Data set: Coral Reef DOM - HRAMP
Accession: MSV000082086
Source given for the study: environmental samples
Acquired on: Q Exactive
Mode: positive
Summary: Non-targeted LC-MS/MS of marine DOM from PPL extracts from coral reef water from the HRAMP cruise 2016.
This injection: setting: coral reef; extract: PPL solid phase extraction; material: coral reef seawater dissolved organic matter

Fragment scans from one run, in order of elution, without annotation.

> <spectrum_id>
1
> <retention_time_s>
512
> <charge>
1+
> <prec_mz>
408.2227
# m/z	norm. int.
83.0493	4
97.0649	3
111.0441	23
115.0754	12
129.0546	4
143.0703	14
155.0703	23
161.0809	11
187.0965	100
217.1071	5
249.1332	5

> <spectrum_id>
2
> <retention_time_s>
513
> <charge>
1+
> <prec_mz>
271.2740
# m/z	norm. int.
81.0699	2
95.0857	5
109.1016	3
183.1742	4
240.2322	100
254.2479	13
271.2743	32

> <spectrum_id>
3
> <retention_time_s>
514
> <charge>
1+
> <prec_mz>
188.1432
# m/z	norm. int.
82.0734	1
95.0855	1
96.0889	1
106.0653	1
117.0571	1
118.0652	1
130.0650	1
131.0729	1
132.0808	18
144.0808	2
145.0887	3
146.0965	20
158.0964	3
159.1043	3
160.1122	1
170.0970	1
173.1200	2
188.1434	100

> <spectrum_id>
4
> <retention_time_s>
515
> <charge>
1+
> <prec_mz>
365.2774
# m/z	norm. int.
126.0526	42
187.0968	2
188.1004	2
240.2323	26
262.2140	41
307.2715	54
365.2776	100

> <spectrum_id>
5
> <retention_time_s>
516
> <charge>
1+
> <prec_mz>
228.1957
# m/z	norm. int.
79.0544	6
81.0701	27
83.0857	8
91.0543	6
93.0700	6
95.0856	34
97.0647	6
105.0699	6
109.1012	7
119.0855	11
133.1012	11
135.1168	6
161.1325	19
178.1588	6
179.1431	8
196.1697	26
211.1694	13
228.1960	100

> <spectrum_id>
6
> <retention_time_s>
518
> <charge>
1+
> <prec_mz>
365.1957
# m/z	norm. int.
81.0701	11
95.0855	11
107.0857	10
126.0526	8
159.1170	10
161.0961	15
187.0753	8
189.0914	8
231.1380	30
255.1745	20
262.2135	9
265.1586	8
283.1687	33
307.2712	12
311.1632	8
329.1741	34
347.1856	100
365.1924	15

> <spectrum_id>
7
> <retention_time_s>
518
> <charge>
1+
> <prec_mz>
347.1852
# m/z	norm. int.
95.0858	8
121.1012	12
131.0854	7
145.1011	10
157.1016	9
159.1169	24
187.1120	7
201.1276	9
205.1226	12
221.1536	8
229.1220	14
231.1381	11
247.1321	12
255.1740	9
283.1684	16
287.1632	9
329.1743	22
347.1843	100

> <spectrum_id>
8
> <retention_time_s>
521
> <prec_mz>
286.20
# m/z	norm. int.
111.0442	8
121.1008	3
240.2322	15
241.2357	100

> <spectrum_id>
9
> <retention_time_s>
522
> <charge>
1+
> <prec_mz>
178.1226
# m/z	norm. int.
91.0543	13
119.0492	43
178.1227	100

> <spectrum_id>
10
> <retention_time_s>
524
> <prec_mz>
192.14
# m/z	norm. int.
91.0540	3
100.0758	8
105.0701	2
109.0648	4
119.0492	93
119.0853	3
128.0193	13
133.0649	8
146.0298	2
192.1382	100

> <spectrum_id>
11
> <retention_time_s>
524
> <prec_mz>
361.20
# m/z	norm. int.
81.0700	7
85.0650	3
93.0699	3
95.0495	4
95.0856	3
105.0695	4
107.0856	11
119.0853	4
131.0852	3
133.1013	3
145.1013	8
157.1013	3
163.1115	6
197.1327	3
241.1586	3
329.1737	4
343.1898	9
361.1986	100

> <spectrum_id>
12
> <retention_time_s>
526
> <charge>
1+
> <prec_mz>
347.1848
# m/z	norm. int.
93.0699	5
95.0856	8
107.0855	8
109.1012	12
119.0858	8
121.1009	10
145.1016	8
147.1170	8
157.1012	5
195.1169	5
227.1436	5
255.1745	5
283.1693	10
301.1791	8
315.1581	19
329.1741	17
329.2116	9
347.1832	100

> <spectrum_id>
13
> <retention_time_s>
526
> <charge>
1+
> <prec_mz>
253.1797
# m/z	norm. int.
81.0699	14
85.0650	100
93.0700	36
95.0856	15
105.0699	28
107.0855	18
109.0649	15
113.0598	58
119.0856	17
133.1011	14
147.1168	18
159.1169	19
161.1326	17
175.1483	15
177.1274	28
185.1325	24
203.1432	43
221.1537	49

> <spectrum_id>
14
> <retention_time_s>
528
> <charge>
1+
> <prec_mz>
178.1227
# m/z	norm. int.
88.0217	1
91.0543	13
119.0492	44
178.1227	100

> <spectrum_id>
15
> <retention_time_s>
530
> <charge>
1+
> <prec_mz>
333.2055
# m/z	norm. int.
81.0701	12
93.0699	17
95.0856	22
105.0700	12
107.0856	21
119.0857	15
133.1012	14
135.0805	12
145.1013	22
147.1168	13
157.1010	12
159.1171	26
171.1168	13
227.1800	14
269.1891	13
287.2002	23
315.1947	34
333.2043	100

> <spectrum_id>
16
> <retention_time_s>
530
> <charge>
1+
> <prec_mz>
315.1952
# m/z	norm. int.
81.0700	7
93.0698	6
95.0857	6
105.0700	3
107.0859	6
109.1013	4
119.0856	4
121.1015	6
145.1018	6
149.0599	30
157.1011	3
173.1322	6
185.1324	4
255.1749	4
269.1899	7
297.1509	4
297.1842	21
315.1951	100

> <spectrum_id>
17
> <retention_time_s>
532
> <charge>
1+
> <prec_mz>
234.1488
# m/z	norm. int.
130.0651	5
143.0856	5
144.0809	5
155.0730	4
170.0966	100
172.0758	20
187.0993	28
202.1227	44
234.1488	4

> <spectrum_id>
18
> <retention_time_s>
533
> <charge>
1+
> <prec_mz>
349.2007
# m/z	norm. int.
91.0542	9
93.0699	12
95.0856	15
107.0856	12
109.1011	9
119.0856	10
121.1007	9
135.0803	8
145.1011	9
147.0804	9
173.1323	7
203.1073	9
257.1537	8
271.1688	12
285.1846	14
313.1779	8
331.1898	24
349.1990	100

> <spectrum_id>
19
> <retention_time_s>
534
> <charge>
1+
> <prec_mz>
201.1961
# m/z	norm. int.
99.0805	32
130.1591	100
156.1385	8
159.1168	2
201.1961	20

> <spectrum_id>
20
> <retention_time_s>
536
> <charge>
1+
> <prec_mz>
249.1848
# m/z	norm. int.
95.0856	9
107.0856	11
119.0856	6
121.1013	8
133.1012	16
147.1169	19
149.1326	6
161.1326	13
163.1483	21
165.1274	7
177.1638	11
189.1638	26
203.1796	23
207.1745	7
213.1639	9
221.1904	16
231.1745	9
249.1849	100

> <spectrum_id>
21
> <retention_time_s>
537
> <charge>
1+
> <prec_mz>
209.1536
# m/z	norm. int.
81.0701	34
84.9599	75
85.0649	24
93.0699	19
95.0856	87
97.0649	23
105.0700	31
107.0856	94
121.1011	20
131.0856	25
133.1013	76
135.0806	22
149.1328	21
150.0658	17
151.1118	32
173.1326	51
191.1426	34
209.1536	100

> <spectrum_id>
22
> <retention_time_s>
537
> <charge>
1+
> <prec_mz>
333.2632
# m/z	norm. int.
81.0701	56
85.0650	14
85.1013	22
93.0700	19
95.0856	47
107.0857	18
109.1013	36
113.0961	24
121.1012	29
123.1168	22
127.1118	20
133.1012	21
135.1168	30
139.1117	13
147.1169	15
187.1329	19
261.2208	17
279.2315	100

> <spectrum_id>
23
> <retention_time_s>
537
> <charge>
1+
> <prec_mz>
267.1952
# m/z	norm. int.
95.0856	6
107.0856	6
109.1013	4
119.0855	4
121.1012	5
133.1012	10
147.1169	13
161.1327	8
163.1483	14
165.1277	4
177.1637	8
189.1638	17
203.1795	16
207.1748	4
213.1638	6
221.1904	12
231.1747	6
249.1849	100

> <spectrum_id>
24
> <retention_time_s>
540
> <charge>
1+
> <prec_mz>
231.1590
# m/z	norm. int.
79.0545	12
81.0700	12
83.0857	10
85.0649	6
93.0700	19
95.0856	17
97.0648	22
107.0856	22
109.1013	9
111.1166	6
121.1013	12
135.1168	100
145.1012	14
153.1274	66
163.1119	23
181.1224	5
185.1533	5
231.1591	48

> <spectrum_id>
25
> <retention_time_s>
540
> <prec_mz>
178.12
# m/z	norm. int.
91.0543	12
119.0492	42
122.0316	1
149.0234	12
150.0268	48
178.1227	100

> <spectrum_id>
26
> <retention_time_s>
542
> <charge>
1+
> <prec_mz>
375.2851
# m/z	norm. int.
226.2167	100
357.2068	3

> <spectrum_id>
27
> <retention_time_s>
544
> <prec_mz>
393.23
# m/z	norm. int.
81.0701	4
93.0702	3
95.0854	6
105.0699	3
107.0856	3
121.1013	3
133.1013	3
135.1168	3
145.1010	2
147.1176	3
171.1167	4
287.1624	6
315.1935	3
319.1877	100
343.1909	3
347.2201	3
375.2161	6
393.2251	49

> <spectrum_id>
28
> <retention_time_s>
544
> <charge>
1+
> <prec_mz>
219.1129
# m/z	norm. int.
130.0652	2
143.0731	3
157.0889	9
158.0966	100
171.1045	4
172.1122	50
173.1200	83
174.0912	2
205.1096	2
219.1135	13

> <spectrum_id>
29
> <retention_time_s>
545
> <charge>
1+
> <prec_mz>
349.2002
# m/z	norm. int.
81.0701	9
91.0542	11
93.0699	10
105.0699	6
107.0856	8
119.0856	10
121.1013	7
145.1013	9
157.1011	7
163.1112	6
171.1161	6
173.1323	7
183.1168	6
221.1158	6
285.1840	8
317.1716	7
331.1895	13
349.1985	100

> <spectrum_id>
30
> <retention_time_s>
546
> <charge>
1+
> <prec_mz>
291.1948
# m/z	norm. int.
81.0700	13
93.0700	13
107.0853	15
119.0855	16
121.1009	15
133.1012	12
157.1008	12
171.1163	14
173.1324	13
175.1116	15
203.1431	12
213.1638	14
223.0704	13
229.1581	15
231.1742	28
255.1752	17
273.1845	100
291.1939	75

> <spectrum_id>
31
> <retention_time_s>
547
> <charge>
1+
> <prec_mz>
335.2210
# m/z	norm. int.
81.0700	9
95.0855	10
107.0856	9
109.1013	11
119.0854	10
121.1010	7
133.1010	10
151.0754	8
159.1168	8
189.1277	7
201.1265	9
215.1435	8
233.1537	8
243.1381	15
261.1478	14
299.2003	7
317.2104	17
335.2203	100

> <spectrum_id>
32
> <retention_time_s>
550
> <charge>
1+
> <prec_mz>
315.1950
# m/z	norm. int.
81.0701	18
95.0854	15
105.0334	11
105.0698	12
107.0853	16
109.1012	14
119.0855	28
121.1009	15
145.1013	17
149.0599	62
157.1013	15
159.1168	36
173.1326	13
209.1333	13
251.1800	15
269.1889	15
297.1844	88
315.1944	100

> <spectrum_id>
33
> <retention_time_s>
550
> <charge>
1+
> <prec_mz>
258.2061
# m/z	norm. int.
81.0700	9
83.0856	7
93.0699	4
95.0855	8
97.0648	3
97.1012	6
107.0855	7
109.1012	2
111.0804	3
121.1012	6
163.1482	21
173.1325	8
180.1747	22
181.1586	10
198.1851	4
208.1695	6
226.1802	100
258.2057	2

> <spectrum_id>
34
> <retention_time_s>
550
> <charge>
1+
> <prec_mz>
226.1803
# m/z	norm. int.
81.0700	23
83.0857	20
93.0700	8
95.0856	18
97.0649	6
97.1012	14
107.0856	15
111.0805	6
121.1011	14
124.1122	6
138.1276	5
163.1482	30
173.1324	7
180.1747	66
181.1588	11
198.1852	10
208.1696	9
226.1803	100

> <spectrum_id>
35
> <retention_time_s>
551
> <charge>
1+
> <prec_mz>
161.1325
# m/z	norm. int.
91.0543	28
105.0699	24
119.0855	37
133.1012	25
161.1326	100

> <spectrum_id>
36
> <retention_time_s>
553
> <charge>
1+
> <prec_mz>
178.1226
# m/z	norm. int.
88.0216	1
91.0543	13
119.0492	41
150.0269	3
178.1227	100

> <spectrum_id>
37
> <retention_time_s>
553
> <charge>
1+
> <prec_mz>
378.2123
# m/z	norm. int.
83.0492	3
97.0648	2
111.0440	26
115.0753	8
129.0545	4
143.0702	11
161.0809	4
169.0860	3
201.1120	100

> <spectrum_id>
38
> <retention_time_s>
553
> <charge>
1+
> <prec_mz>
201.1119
# m/z	norm. int.
83.0493	19
95.0856	4
97.0648	11
111.0441	100
115.0754	38
129.0546	28
141.0909	2
143.0704	20
159.1168	2
161.0810	8
169.0859	5
201.1119	42

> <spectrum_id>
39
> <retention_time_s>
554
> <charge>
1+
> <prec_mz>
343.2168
# m/z	norm. int.
158.0965	4
287.1536	3
313.1693	100
327.1853	41
328.1931	27
343.2171	87

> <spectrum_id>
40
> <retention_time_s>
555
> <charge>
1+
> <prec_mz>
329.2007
# m/z	norm. int.
157.0887	11
158.0966	7
189.0785	10
299.1534	1
313.1692	1
314.1762	15
329.2011	100

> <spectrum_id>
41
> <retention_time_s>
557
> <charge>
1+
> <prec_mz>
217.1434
# m/z	norm. int.
79.0544	6
81.0701	5
83.0857	17
93.0699	7
97.1012	67
107.0855	29
109.1013	2
111.0805	3
125.0961	100
135.0804	24
149.1326	5
153.0911	20
157.1225	9
167.1431	2
171.1016	4
185.1170	4
203.1277	60

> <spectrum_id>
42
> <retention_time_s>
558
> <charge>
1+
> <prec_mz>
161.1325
# m/z	norm. int.
81.0700	1
91.0543	20
105.0700	15
117.0705	1
119.0856	21
131.0855	1
133.1012	16
146.1089	2
161.1326	100

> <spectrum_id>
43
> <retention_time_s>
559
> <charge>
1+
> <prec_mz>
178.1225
# m/z	norm. int.
88.0217	1
91.0543	12
119.0492	42
136.1121	1
149.0232	1
150.0268	3
157.0893	2
178.1227	100

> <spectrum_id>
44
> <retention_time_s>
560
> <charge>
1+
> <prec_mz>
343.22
# m/z	norm. int.
81.0701	4
93.0701	3
95.0164	3
95.0856	7
105.0335	7
109.0643	3
109.1012	3
133.1011	3
135.1167	3
163.0756	7
171.1170	3
173.1326	3
240.2320	8
313.1695	77
325.2149	4
327.1856	24
328.1932	18
343.2207	100

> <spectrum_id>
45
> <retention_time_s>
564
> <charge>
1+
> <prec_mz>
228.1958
# m/z	norm. int.
81.0701	41
83.0857	39
93.0700	12
95.0856	100
97.0648	9
97.1012	28
109.1012	65
111.0805	12
119.0856	20
123.1168	8
133.1012	23
137.0961	10
147.1169	14
151.1483	13
175.1482	80
193.1587	35
211.1693	11
228.1959	16

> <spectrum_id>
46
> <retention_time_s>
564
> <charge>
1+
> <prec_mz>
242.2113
# m/z	norm. int.
81.0701	15
83.0857	8
91.0542	3
93.0701	7
95.0856	19
97.1013	4
107.0858	4
109.1012	15
119.0853	5
133.1013	8
147.1168	4
175.1485	11
192.1741	3
193.1587	4
210.1853	26
225.1854	10
227.2247	4
242.2115	100

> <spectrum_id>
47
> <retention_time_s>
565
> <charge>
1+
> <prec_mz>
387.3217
# m/z	norm. int.
95.0855	3
107.0856	2
109.1010	2
111.0440	6
115.0867	100
116.0707	9
121.1012	3
135.1170	2
157.0990	3
201.1118	5
268.2638	5
333.2885	3
351.3011	11
369.3113	11
370.2943	3
387.3207	8

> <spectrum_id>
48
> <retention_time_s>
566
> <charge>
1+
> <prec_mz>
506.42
# m/z	norm. int.
84.0810	5
95.0856	2
107.0855	3
334.3101	4
362.3064	6
452.3882	4
470.4005	17
488.4099	89
506.4203	100

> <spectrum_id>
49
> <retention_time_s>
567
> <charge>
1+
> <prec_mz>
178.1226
# m/z	norm. int.
88.0217	1
91.0543	12
119.0492	43
150.0269	2
178.1227	100

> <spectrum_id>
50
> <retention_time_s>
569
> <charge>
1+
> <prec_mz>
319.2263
# m/z	norm. int.
81.0700	47
93.0698	27
95.0856	31
107.0855	38
109.1013	37
119.0854	28
121.1014	48
123.1168	27
133.1015	31
145.1012	33
146.0601	28
147.1170	27
151.1120	39
173.1324	34
245.1534	28
301.1792	42
301.2159	86
319.2260	100

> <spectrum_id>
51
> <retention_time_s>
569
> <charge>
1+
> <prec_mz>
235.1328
# m/z	norm. int.
93.0698	3
95.0854	2
119.0854	3
123.0438	3
133.1012	3
151.0758	5
161.0600	12
161.1328	2
162.0684	3
175.0756	5
175.1117	5
175.1481	3
179.0704	66
179.1057	2
189.1278	6
193.1219	3
217.1227	15
235.1330	100

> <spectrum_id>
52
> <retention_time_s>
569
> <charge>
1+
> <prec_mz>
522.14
# m/z	norm. int.
93.0103	100
95.0073	37
149.0364	3
151.0522	14
153.0489	4
185.0128	20
187.0098	20
209.0944	4
243.0562	7
245.0521	7
329.1590	6
447.3476	6
505.1085	3

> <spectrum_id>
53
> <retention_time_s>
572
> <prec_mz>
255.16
# m/z	norm. int.
79.0545	32
81.0701	31
91.0544	19
93.0699	24
95.0492	20
97.0649	27
107.0493	80
107.0859	19
119.0855	20
121.1012	57
131.0856	30
135.1168	40
145.1013	83
163.1120	87
173.0962	100
191.1067	81
195.1380	29
255.1577	77

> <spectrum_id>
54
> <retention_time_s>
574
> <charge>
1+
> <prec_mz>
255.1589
# m/z	norm. int.
79.0544	23
81.0701	32
91.0543	17
93.0699	20
95.0492	21
97.0649	32
107.0492	73
107.0856	19
119.0856	17
121.1012	55
131.0856	32
135.1168	43
145.1013	82
149.0962	17
163.1118	81
173.0962	100
191.1066	79
195.1379	16

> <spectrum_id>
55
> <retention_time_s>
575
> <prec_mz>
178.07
# m/z	norm. int.
91.0543	24
119.0492	69
136.0216	2
150.0272	3
162.0376	2
163.0451	7
178.0686	100

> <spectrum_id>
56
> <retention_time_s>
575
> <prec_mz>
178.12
# m/z	norm. int.
88.0216	1
91.0543	12
119.0492	42
150.0268	1
163.0453	3
178.1226	100

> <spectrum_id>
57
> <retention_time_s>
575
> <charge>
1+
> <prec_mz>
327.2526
# m/z	norm. int.
81.0701	31
85.1013	33
93.0700	25
95.0856	37
99.0806	15
107.0856	19
113.0962	43
121.1012	76
139.1118	76
141.1275	15
149.0962	26
155.1068	24
167.1069	15
183.1380	33
217.1435	39
277.2159	100
295.2263	44
309.2418	48

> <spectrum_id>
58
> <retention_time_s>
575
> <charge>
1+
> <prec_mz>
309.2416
# m/z	norm. int.
79.0545	9
81.0702	16
93.0700	16
95.0493	11
95.0856	16
99.0805	27
107.0856	14
109.1013	10
121.1012	15
133.1012	8
135.1167	9
137.0960	8
147.1168	8
151.1118	20
165.1277	9
221.1540	8
277.2159	100
309.2414	47

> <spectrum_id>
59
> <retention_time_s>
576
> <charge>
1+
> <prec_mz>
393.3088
# m/z	norm. int.
95.0855	1
109.1015	1
126.0526	44
268.2633	24
290.2450	42
335.3030	52
393.3087	100

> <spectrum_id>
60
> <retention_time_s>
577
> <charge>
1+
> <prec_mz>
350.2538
# m/z	norm. int.
79.0546	2
81.0701	3
91.0543	8
93.0700	100
95.0492	3
95.0856	38
107.0856	5
110.0965	4
125.0961	51
157.1225	16

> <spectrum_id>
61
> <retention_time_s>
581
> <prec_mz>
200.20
# m/z	norm. int.
83.0858	3
84.0891	2
85.1014	3
111.1169	32
112.1202	61
114.0913	3
128.9513	2
144.1385	3
158.1544	2
200.2010	100

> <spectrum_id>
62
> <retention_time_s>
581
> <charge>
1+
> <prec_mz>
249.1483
# m/z	norm. int.
107.0857	3
119.0856	6
133.1009	5
147.1163	4
156.0935	4
157.1013	4
161.0966	3
171.1169	10
173.1327	8
175.1115	3
175.1486	4
189.1272	4
189.1639	5
205.0859	23
217.1231	4
217.1584	5
231.1744	5
249.1485	100

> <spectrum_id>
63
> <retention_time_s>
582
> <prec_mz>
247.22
# m/z	norm. int.
124.0870	100
148.0872	4
165.1134	2
206.1402	2
247.2189	28

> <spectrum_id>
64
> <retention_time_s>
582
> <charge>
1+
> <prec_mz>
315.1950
# m/z	norm. int.
81.0701	19
93.0698	20
95.0856	22
105.0334	18
109.1012	23
119.0856	18
121.1010	17
133.1011	16
145.1014	18
149.0597	66
157.1013	15
159.1172	15
185.1329	21
199.1111	16
201.1268	16
269.1895	56
297.1845	32
315.1937	100

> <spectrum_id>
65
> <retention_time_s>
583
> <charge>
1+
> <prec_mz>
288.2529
# m/z	norm. int.
88.0758	51
95.0855	3
106.0863	100
109.1011	3
121.1011	2
165.1137	3
221.1528	2
227.2008	22
239.1639	2
247.1667	2
270.2435	4
288.2537	13

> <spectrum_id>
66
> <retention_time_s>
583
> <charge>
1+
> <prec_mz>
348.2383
# m/z	norm. int.
83.0494	13
91.0543	14
97.0648	11
101.0598	25
111.0441	100
115.0755	34
117.0699	30
119.0855	12
129.0547	45
135.1169	21
143.0704	59
147.0653	14
153.1275	40
161.0810	41
185.1537	23
281.1747	17
299.1850	12
331.2127	18

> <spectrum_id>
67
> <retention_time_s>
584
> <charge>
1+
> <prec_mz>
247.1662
# m/z	norm. int.
124.0869	100
148.0867	3
165.1137	2
173.1324	2
247.1675	12

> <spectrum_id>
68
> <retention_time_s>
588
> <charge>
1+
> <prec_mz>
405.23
# m/z	norm. int.
79.0546	3
81.0701	3
93.0696	3
95.0492	4
95.0855	8
107.0856	4
125.0958	4
133.1012	4
135.0803	3
135.1168	5
145.1009	3
161.0956	4
187.1477	3
237.1464	3
331.1870	25
367.2458	100
369.2495	11
373.1960	7

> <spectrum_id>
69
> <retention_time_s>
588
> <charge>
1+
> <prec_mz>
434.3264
# m/z	norm. int.
93.0699	3
95.0855	3
112.1121	100
177.1274	3
398.3062	4
416.3162	26
434.3273	65

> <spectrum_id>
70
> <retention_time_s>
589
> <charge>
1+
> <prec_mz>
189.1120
# m/z	norm. int.
83.0493	13
101.0598	94
111.0441	100
119.0855	2
129.0546	100
147.0652	54
161.1161	2
171.1014	4
171.1165	2
174.0872	3
189.1126	10

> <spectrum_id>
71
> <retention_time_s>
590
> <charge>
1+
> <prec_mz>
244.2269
# m/z	norm. int.
81.0701	17
83.0854	11
85.1012	17
95.0856	36
97.1011	6
107.9666	14
109.1012	27
123.1164	10
151.1479	4
183.1741	11
226.2169	26
227.2007	98
244.2272	100

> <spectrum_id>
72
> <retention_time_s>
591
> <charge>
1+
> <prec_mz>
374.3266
# m/z	norm. int.
255.2317	100
333.2032	10
374.3263	26

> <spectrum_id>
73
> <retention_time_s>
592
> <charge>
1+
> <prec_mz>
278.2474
# m/z	norm. int.
81.0701	100
83.0857	18
93.0700	36
95.0856	100
107.0856	30
109.1013	58
121.1012	39
123.1168	34
135.1169	35
137.1324	21
147.1168	19
149.1326	29
163.1484	26
173.1327	24
177.1639	18
243.2107	54
261.2212	86
278.2476	34

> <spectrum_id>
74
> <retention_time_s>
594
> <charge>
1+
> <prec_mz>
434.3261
# m/z	norm. int.
81.0700	5
93.0701	7
112.1121	100
125.0600	5
164.1433	5
177.1271	6
398.3052	8
416.3161	44
434.3272	89
